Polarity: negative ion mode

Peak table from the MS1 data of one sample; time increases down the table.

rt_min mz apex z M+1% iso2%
4.19 755.205 4.3e1 - - -
4.20 702.019 6.3e1 - - -
4.20 194.025 4.3e1 - - -
4.20 736.033 3.6e1 - - -
4.20 563.110 3.4e1 - - -
4.20 324.059 3.2e1 - - -
4.20 380.992 2.7e1 - - -
4.20 660.135 2.5e1 - - -
4.20 405.969 2.3e1 - - -
4.20 423.971 2.0e1 - - -
4.20 1021.322 7.8e0 - - -
4.21 422.974 5.2e1 - - -
4.21 135.050 4.1e1 - - -
4.21 165.057 4.0e1 - - -
4.21 241.039 3.5e1 - - -
4.21 164.011 3.1e1 - - -
4.21 121.031 1.9e1 - - -
4.21 107.057 1.6e1 - - -
4.21 136.021 1.3e1 - - -
4.21 291.004 9.1e0 - - -
4.23 447.054 2.9e1 - - -
4.23 183.016 1.6e1 - - -
4.23 552.177 1.1e1 - - -
4.24 591.266 5.5e1 - - -
4.24 635.282 1.2e1 - - -
4.24 112.988 5.1e0 - - -
4.25 720.041 1.1e1 - - -
4.26 647.079 3.2e1 - - -
4.26 134.036 7.1e0 - - -
4.27 969.205 2.2e1 - - -
4.27 662.207 2.1e1 - - -
4.27 777.262 2.1e1 - - -
4.28 693.084 6.3e1 - - -
4.28 146.940 1.0e1 - - -
4.28 1187.339 9.5e0 - - -
4.29 101.026 4.7e1 - - -
4.29 113.026 2.1e1 - - -
4.29 422.038 1.5e1 - - -
4.30 915.291 4.3e1 - - -
4.30 602.155 1.9e1 - - -
